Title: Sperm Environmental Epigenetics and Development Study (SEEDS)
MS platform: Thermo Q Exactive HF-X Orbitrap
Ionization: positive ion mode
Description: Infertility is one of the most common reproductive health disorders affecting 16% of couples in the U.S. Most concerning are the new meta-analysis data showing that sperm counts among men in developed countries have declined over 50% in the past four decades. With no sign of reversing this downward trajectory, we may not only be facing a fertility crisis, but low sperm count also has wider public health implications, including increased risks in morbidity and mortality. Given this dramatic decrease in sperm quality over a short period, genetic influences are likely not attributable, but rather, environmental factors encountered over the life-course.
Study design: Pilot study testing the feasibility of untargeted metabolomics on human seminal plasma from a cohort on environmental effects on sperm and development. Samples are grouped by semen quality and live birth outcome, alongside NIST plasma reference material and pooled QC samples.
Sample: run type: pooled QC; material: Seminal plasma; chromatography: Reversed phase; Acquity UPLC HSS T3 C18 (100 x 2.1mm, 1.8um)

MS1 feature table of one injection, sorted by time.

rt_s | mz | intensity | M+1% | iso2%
80 | 338.9055 | 2.2e6 | - | -
80 | 203.0526 | 2.0e6 | - | -
80 | 174.9915 | 1.0e6 | - | -
80 | 130.9650 | 9.9e5 | - | -
80 | 226.0685 | 8.6e5 | - | -
80 | 324.0801 | 8.4e5 | - | -
81 | 251.1243 | 8.4e6 | - | -
81 | 501.2418 | 6.2e6 | - | -
81 | 224.0632 | 3.6e6 | - | -
81 | 451.5388 | 3.6e6 | 48 | -
81 | 443.0535 | 2.7e6 | - | -
81 | 459.0254 | 2.0e6 | - | -
81 | 81.0699 | 1.8e6 | - | -
81 | 130.0461 | 1.6e6 | - | -
81 | 458.0175 | 9.1e5 | - | -
81 | 191.5898 | 8.7e5 | - | -
82 | 261.0608 | 2.7e7 | - | -
82 | 96.9953 | 2.3e7 | - | -
82 | 338.0880 | 2.2e7 | 23 | -
82 | 223.0637 | 2.2e7 | - | -
82 | 178.0575 | 1.8e7 | 13 | -
82 | 149.0266 | 1.5e7 | - | -
82 | 337.1650 | 1.1e7 | 48 | -
82 | 131.0160 | 9.9e6 | - | -
82 | 160.0469 | 9.4e6 | - | -
82 | 336.0967 | 9.4e6 | - | -
82 | 223.0472 | 8.9e6 | - | -
82 | 266.9981 | 8.9e6 | - | -
82 | 139.0503 | 8.0e6 | - | -
82 | 191.0735 | 7.7e6 | - | -
82 | 174.9727 | 7.6e6 | - | -
82 | 351.0741 | 7.5e6 | 10 | -
82 | 136.0105 | 7.3e6 | 15 | -
82 | 190.5379 | 7.2e6 | - | -
82 | 251.0347 | 6.7e6 | - | -
82 | 297.0824 | 6.3e6 | - | -
82 | 461.0594 | 6.2e6 | - | -
82 | 525.2183 | 6.1e6 | - | -
82 | 188.9882 | 6.0e6 | - | -
82 | 297.0312 | 5.6e6 | - | -
82 | 123.0109 | 5.6e6 | - | -
82 | 505.2444 | 5.4e6 | - | -
82 | 117.0003 | 5.3e6 | - | -
82 | 147.0473 | 4.9e6 | - | -
82 | 137.0078 | 4.9e6 | - | -
82 | 136.0143 | 4.4e6 | - | -
82 | 442.0410 | 4.1e6 | - | -
82 | 95.0160 | 3.9e6 | - | -
82 | 246.1449 | 3.7e6 | - | -
82 | 447.1326 | 3.6e6 | - | -
82 | 232.5543 | 3.6e6 | - | -
82 | 237.0246 | 3.3e6 | - | -
82 | 251.0258 | 3.3e6 | - | -
82 | 433.0461 | 3.0e6 | - | -
82 | 133.0317 | 2.7e6 | - | -
82 | 125.0266 | 2.6e6 | - | -
82 | 126.0167 | 2.6e6 | - | -
82 | 429.1221 | 2.4e6 | - | -
82 | 214.0419 | 2.3e6 | - | -
82 | 135.0219 | 2.2e6 | - | -
82 | 78.9846 | 2.2e6 | - | -
82 | 479.0707 | 2.2e6 | - | -
82 | 225.0429 | 2.1e6 | - | -
82 | 249.0764 | 2.1e6 | - | -
82 | 192.1020 | 2.0e6 | - | -
82 | 373.1353 | 2.0e6 | - | -
82 | 230.1056 | 1.9e6 | - | -
82 | 124.9902 | 1.8e6 | - | -
82 | 275.0346 | 1.7e6 | - | -
82 | 81.0003 | 1.6e6 | - | -
82 | 311.9957 | 1.5e6 | - | -
82 | 199.0092 | 1.3e6 | - | -
82 | 237.0900 | 1.3e6 | - | -
82 | 289.0217 | 1.3e6 | - | -
82 | 105.0003 | 1.2e6 | - | -
82 | 257.0240 | 1.2e6 | - | -
82 | 308.0012 | 1.2e6 | - | -
82 | 119.0160 | 1.2e6 | - | -
82 | 219.0870 | 1.1e6 | - | -
82 | 414.0275 | 1.1e6 | - | -
82 | 115.0211 | 9.4e5 | - | -
83 | 346.1244 | 8.9e6 | - | -
83 | 299.0616 | 2.5e6 | - | -
83 | 639.2474 | 2.4e6 | - | -
83 | 313.0035 | 1.8e6 | - | -
83 | 296.5735 | 1.3e6 | - | -
83 | 217.0503 | 9.3e5 | - | -
85 | 259.0924 | 1.0e7 | 9 | -
85 | 229.9747 | 6.9e6 | - | -
85 | 203.2231 | 6.0e6 | - | -
85 | 129.0529 | 3.0e6 | - | -
85 | 396.0410 | 2.4e6 | - | -
85 | 615.2849 | 2.3e6 | - | -
85 | 403.2024 | 2.1e6 | 68 | -
85 | 115.0503 | 2.0e6 | - | -
85 | 281.0743 | 1.6e6 | - | -
85 | 395.0331 | 1.4e6 | - | -
85 | 131.0471 | 1.4e6 | - | -
85 | 380.0683 | 1.3e6 | - | -
85 | 160.1332 | 1.1e6 | - | -
85 | 202.1802 | 9.8e6 | - | -
85 | 96.0445 | 7.7e6 | - | -
85 | 229.1547 | 6.2e6 | - | -
85 | 153.1275 | 3.8e6 | 11 | -
85 | 132.1020 | 3.5e6 | - | -
85 | 274.0921 | 2.3e6 | - | -
85 | 232.0128 | 2.3e6 | - | -
85 | 214.0023 | 2.2e6 | - | -
85 | 129.0547 | 9.0e5 | - | -
87 | 175.0239 | 1.4e7 | - | -
87 | 118.1227 | 1.4e7 | - | -
87 | 102.9703 | 1.2e7 | - | -
87 | 218.1217 | 5.6e6 | - | -
87 | 227.1027 | 3.4e6 | - | -
87 | 171.0289 | 3.0e6 | - | -
87 | 245.1132 | 2.9e6 | - | -
87 | 162.0762 | 2.9e6 | - | -
87 | 314.0845 | 2.2e6 | - | -
87 | 184.0582 | 1.9e6 | - | -
87 | 202.9638 | 1.9e6 | - | -
87 | 164.1071 | 1.7e6 | - | -
87 | 99.0439 | 1.2e6 | - | -
87 | 161.0120 | 1.0e6 | - | -
87 | 124.0395 | 8.8e5 | - | -
87 | 130.9820 | 8.4e5 | - | -
88 | 136.0754 | 5.2e6 | - | -
88 | 90.9478 | 3.3e6 | - | -
88 | 154.0476 | 3.2e6 | - | -
88 | 132.0657 | 2.4e6 | - | -
88 | 116.1071 | 1.1e6 | - | -
89 | 266.6399 | 2.6e7 | - | -
89 | 219.1340 | 2.0e7 | - | -
89 | 118.9428 | 6.2e6 | - | -
89 | 104.9635 | 2.5e6 | - | -
89 | 167.9717 | 2.1e6 | - | -
89 | 173.0289 | 1.5e6 | - | -
89 | 130.9652 | 1.4e6 | - | -
89 | 108.9584 | 1.2e6 | - | -
89 | 181.0972 | 1.1e6 | - | -
89 | 215.1392 | 1.1e6 | - | -
89 | 152.9694 | 8.4e5 | - | -
90 | 128.0456 | 2.1e7 | - | -
90 | 110.0350 | 1.9e7 | - | -
90 | 102.9703 | 1.5e7 | - | -
90 | 73.0649 | 1.1e7 | 5 | -
90 | 91.0542 | 1.1e7 | - | -
90 | 150.9690 | 9.9e6 | - | -
90 | 132.9584 | 9.8e6 | - | -
90 | 120.9810 | 8.9e6 | - | -
90 | 136.9533 | 8.0e6 | - | -
90 | 84.9598 | 7.7e6 | - | -
90 | 163.9767 | 6.7e6 | - | -
90 | 149.9612 | 6.3e6 | - | -
90 | 119.0488 | 5.9e6 | - | -
90 | 147.0438 | 5.3e6 | - | -
90 | 159.0133 | 3.3e6 | - | -
90 | 134.9966 | 3.0e6 | - | -
90 | 294.1165 | 2.8e6 | - | -
90 | 148.9759 | 2.5e6 | - | -
90 | 142.0613 | 2.3e6 | - | -
90 | 275.0985 | 2.2e6 | - | -
90 | 182.1176 | 2.0e6 | - | -
90 | 224.0670 | 1.9e6 | - | -
90 | 181.9871 | 1.8e6 | - | -
90 | 172.9926 | 1.7e6 | - | -
90 | 164.9482 | 1.5e6 | - | -
90 | 191.9721 | 1.4e6 | - | -
90 | 177.9563 | 1.3e6 | - | -
90 | 111.0234 | 1.2e6 | - | -
90 | 187.0082 | 1.1e6 | - | -
90 | 199.1077 | 1.1e6 | - | -
90 | 123.9455 | 1.1e6 | - | -
90 | 178.9638 | 9.8e5 | - | -
90 | 230.1581 | 9.0e5 | - | -
90 | 149.0027 | 8.8e5 | - | -
90 | 125.9612 | 8.4e5 | - | -
92 | 123.0430 | 1.1e7 | - | -
92 | 190.0711 | 7.8e6 | - | -
92 | 95.0489 | 2.8e6 | - | -
92 | 202.1186 | 9.3e5 | - | -
93 | 356.1682 | 1.9e7 | - | -
93 | 356.4190 | 1.4e7 | - | -
93 | 474.5556 | 1.1e7 | 50 | -
93 | 711.3297 | 9.0e6 | - | -
93 | 180.1019 | 8.9e6 | - | -
93 | 440.8844 | 2.6e6 | - | -
94 | 118.0652 | 2.7e7 | - | -
94 | 77.0387 | 7.9e6 | - | -
94 | 137.0729 | 6.3e6 | - | -
94 | 200.1279 | 5.8e6 | - | -
94 | 181.4663 | 4.4e6 | - | -
94 | 117.0573 | 4.2e6 | - | -
94 | 400.1924 | 4.0e6 | - | -
94 | 108.0808 | 3.6e6 | - | -
94 | 260.7927 | 3.5e6 | - | -
94 | 164.0706 | 2.5e6 | - | -
94 | 93.0700 | 2.5e6 | - | -
94 | 115.0503 | 2.4e6 | - | -
94 | 110.0682 | 1.5e6 | - | -
94 | 281.0509 | 1.2e6 | - | -
95 | 729.3280 | 9.9e6 | 28 | -
95 | 185.0887 | 6.6e6 | - | -
95 | 361.1392 | 5.9e6 | - | -
95 | 181.0736 | 5.0e6 | - | -
95 | 246.1448 | 4.3e6 | - | -
95 | 158.0707 | 2.6e6 | - | -
95 | 417.0743 | 2.6e6 | - | -
95 | 401.1018 | 2.5e6 | - | -
95 | 371.1446 | 2.3e6 | - | -
95 | 94.0652 | 1.3e6 | - | -
95 | 597.1402 | 1.2e6 | - | -
95 | 134.0601 | 1.2e6 | - | -
95 | 122.0601 | 1.1e6 | - | -
95 | 89.0386 | 8.4e5 | - | -
96 | 204.0632 | 2.7e7 | 10 | -
96 | 182.0757 | 1.9e7 | - | -
96 | 123.0472 | 4.8e6 | - | -
96 | 384.1406 | 2.6e6 | - | -
96 | 282.0059 | 2.5e6 | - | -
96 | 266.0334 | 2.4e6 | - | -
96 | 115.0390 | 2.1e6 | - | -
96 | 392.1269 | 2.0e6 | - | -
96 | 136.0665 | 1.9e6 | - | -
96 | 166.0862 | 1.5e6 | - | -
98 | 239.1002 | 8.0e6 | - | -
98 | 290.1597 | 2.3e6 | - | -
98 | 101.0234 | 1.6e6 | - | -
98 | 119.1261 | 1.2e6 | - | -
99 | 254.7853 | 4.6e6 | 36 | -
99 | 116.9860 | 3.9e6 | - | -
99 | 90.9478 | 3.3e6 | - | -
99 | 159.0133 | 3.0e6 | - | -
99 | 164.9846 | 2.3e6 | - | -
99 | 148.9759 | 2.2e6 | - | -
99 | 172.9926 | 1.6e6 | - | -
99 | 248.7818 | 1.6e6 | - | -
99 | 173.0290 | 1.4e6 | - | -
99 | 130.9820 | 8.8e5 | - | -
99 | 152.9694 | 8.2e5 | - | -
100 | 102.9704 | 1.4e7 | - | -
100 | 113.0337 | 1.2e7 | - | -
100 | 150.9690 | 9.5e6 | - | -
100 | 132.9584 | 9.3e6 | - | -
100 | 120.9810 | 9.0e6 | - | -
100 | 136.9533 | 8.6e6 | - | -
100 | 163.9768 | 6.6e6 | - | -
100 | 149.9612 | 5.6e6 | - | -
100 | 98.9843 | 4.3e6 | - | -
100 | 129.0184 | 2.7e6 | - | -
100 | 130.9652 | 1.2e6 | - | -
100 | 191.9722 | 1.1e6 | - | -
100 | 123.9455 | 1.0e6 | - | -
100 | 127.1231 | 8.6e5 | - | -
100 | 135.9455 | 8.5e5 | - | -
102 | 200.1282 | 1.7e7 | - | -
102 | 215.0162 | 8.1e6 | - | -
102 | 381.6744 | 4.0e6 | 39 | -
102 | 284.0740 | 3.9e6 | - | -
102 | 140.0683 | 3.0e6 | - | -
102 | 344.1340 | 2.3e6 | - | -
102 | 129.1388 | 2.0e6 | - | -
102 | 203.0527 | 1.8e6 | - | -
102 | 192.1020 | 1.6e6 | - | -
102 | 99.0440 | 1.3e6 | - | -
102 | 376.6602 | 8.6e5 | - | -
103 | 230.1863 | 2.6e7 | - | -
103 | 115.0390 | 1.9e7 | - | -
103 | 96.0081 | 1.9e7 | - | -
103 | 386.0849 | 1.9e7 | 28 | -
103 | 508.1201 | 1.8e7 | 43 | -
103 | 489.1465 | 1.8e7 | - | -
103 | 373.1353 | 1.3e7 | 18 | -
103 | 114.0317 | 1.2e7 | - | -
103 | 511.1287 | 1.2e7 | - | -
103 | 203.2231 | 9.5e6 | - | -
103 | 113.0367 | 9.3e6 | - | -
103 | 295.8068 | 9.1e6 | 39 | -
103 | 360.2003 | 8.2e6 | 37 | -
103 | 97.0285 | 7.7e6 | - | -
103 | 133.0496 | 7.1e6 | - | -
103 | 542.0582 | 7.0e6 | - | -
103 | 395.1173 | 6.5e6 | 17 | -
103 | 345.0016 | 5.6e6 | - | -
103 | 329.0292 | 5.5e6 | - | -
103 | 376.1583 | 4.5e6 | - | -
103 | 322.0768 | 4.4e6 | - | -
103 | 344.0587 | 4.3e6 | - | -
103 | 268.0559 | 2.9e6 | - | -
103 | 630.6566 | 2.5e6 | - | -
103 | 283.0327 | 2.0e6 | - | -
103 | 289.8032 | 1.8e6 | - | -
103 | 480.8776 | 1.7e6 | - | -
103 | 284.1127 | 1.0e6 | - | -
103 | 345.0790 | 9.4e5 | - | -
103 | 100.0757 | 9.1e5 | - | -
104 | 368.1564 | 5.0e6 | - | -
104 | 260.1604 | 4.4e6 | - | -
104 | 112.1122 | 1.1e6 | - | -
105 | 182.0674 | 1.1e7 | - | -
105 | 115.0755 | 6.0e6 | - | -
105 | 264.1999 | 3.2e6 | - | -
105 | 187.1078 | 1.7e6 | - | -
105 | 75.0316 | 1.4e6 | - | -
105 | 262.1285 | 1.2e6 | - | -
105 | 142.0864 | 8.4e5 | - | -
106 | 241.1546 | 6.1e6 | 13 | -
106 | 213.1234 | 2.7e6 | - | -
106 | 439.1912 | 1.5e6 | - | -
106 | 332.1216 | 1.3e6 | - | -
108 | 133.0990 | 2.4e7 | 7 | -
108 | 344.1734 | 2.6e6 | - | -
108 | 114.0914 | 2.0e6 | - | -
108 | 453.1715 | 1.9e6 | - | -
108 | 97.0649 | 1.2e6 | - | -
108 | 374.2397 | 9.8e5 | - | -
109 | 157.0132 | 6.4e6 | - | -
109 | 243.5790 | 4.4e6 | - | -
109 | 135.0110 | 2.2e6 | - | -
109 | 234.1084 | 2.1e6 | - | -
109 | 224.6054 | 1.0e6 | - | -
109 | 326.1233 | 9.8e5 | - | -
110 | 150.9689 | 7.9e6 | - | -
110 | 136.9532 | 7.4e6 | - | -
110 | 331.1611 | 5.0e6 | 36 | -
110 | 307.0832 | 2.7e6 | - | -
110 | 315.6457 | 2.0e6 | - | -
110 | 148.9759 | 1.8e6 | - | -
110 | 104.9635 | 1.8e6 | - | -
110 | 392.6785 | 1.2e6 | - | -
112 | 139.0027 | 2.6e7 | - | -
112 | 240.1091 | 2.3e7 | - | -
112 | 377.9264 | 2.3e7 | - | -
112 | 378.1771 | 1.5e7 | - | -
112 | 154.0476 | 1.2e7 | - | -
112 | 118.1227 | 1.0e7 | - | -
112 | 197.0058 | 1.0e7 | - | -
112 | 111.0078 | 7.3e6 | - | -
112 | 503.9008 | 4.7e6 | - | -
112 | 90.0551 | 4.2e6 | - | -
112 | 359.1561 | 3.5e6 | - | -
112 | 87.0441 | 3.4e6 | - | -
112 | 274.9484 | 1.4e6 | - | -
112 | 473.7153 | 1.4e6 | - | -
112 | 189.0395 | 1.2e6 | - | -
112 | 99.0421 | 1.0e6 | - | -
113 | 262.0910 | 1.1e7 | - | -
113 | 132.4844 | 2.6e6 | - | -
113 | 347.1488 | 9.2e5 | - | -
114 | 263.1964 | 1.4e7 | - | -
114 | 488.2351 | 6.1e6 | - | -
114 | 87.0935 | 5.1e6 | - | -
114 | 432.2380 | 2.8e6 | - | -
114 | 75.0316 | 2.3e6 | - | -
114 | 216.0543 | 1.7e6 | - | -
114 | 301.1433 | 1.3e6 | - | -
114 | 129.0547 | 9.0e5 | - | -
114 | 324.1288 | 8.4e5 | - | -
115 | 155.0873 | 5.2e6 | - | -
115 | 166.0724 | 4.8e6 | - | -
115 | 244.0791 | 4.0e6 | 9 | -
115 | 285.1784 | 2.1e6 | - | -
115 | 317.1157 | 2.0e6 | - | -
115 | 158.1177 | 1.2e6 | - | -
116 | 132.0975 | 1.7e7 | - | -
116 | 132.0929 | 1.3e7 | 13 | -
116 | 176.0659 | 6.3e6 | - | -
116 | 188.0543 | 3.7e6 | - | -
116 | 300.0841 | 1.1e6 | - | -
117 | 132.1049 | 2.6e7 | - | -
117 | 132.1070 | 8.9e6 | - | -
117 | 132.1133 | 8.3e6 | - | -
117 | 232.0267 | 1.5e6 | - | -
119 | 132.0751 | 4.1e6 | - | -
120 | 102.9703 | 1.2e7 | - | -
120 | 230.1136 | 5.3e6 | - | -
122 | 73.0649 | 1.1e7 | - | -
122 | 120.9810 | 9.1e6 | - | -
122 | 182.0814 | 9.0e6 | - | -
122 | 132.9583 | 7.5e6 | - | -
122 | 338.1689 | 5.7e6 | 30 | -
122 | 231.0976 | 4.8e6 | - | -
122 | 362.8439 | 1.9e6 | 34 | -
122 | 344.1339 | 1.7e6 | - | -
122 | 253.0794 | 1.5e6 | - | -
122 | 314.1233 | 1.4e6 | - | -
122 | 158.0813 | 1.1e6 | - | -
122 | 188.1157 | 8.7e5 | - | -
122 | 183.0908 | 8.5e5 | - | -
123 | 127.0367 | 2.4e7 | - | -
123 | 350.8406 | 1.4e7 | 47 | -
123 | 204.9795 | 9.5e6 | - | -
123 | 189.0072 | 8.6e6 | - | -
123 | 87.0441 | 6.3e6 | - | -
123 | 229.1240 | 5.8e6 | 18 | -
123 | 259.0924 | 4.9e6 | 11 | -
123 | 105.0548 | 4.7e6 | - | -
123 | 149.0187 | 3.7e6 | - | -
123 | 207.0177 | 2.4e6 | - | -
123 | 525.7578 | 2.1e6 | 38 | -
123 | 281.0744 | 1.5e6 | - | -
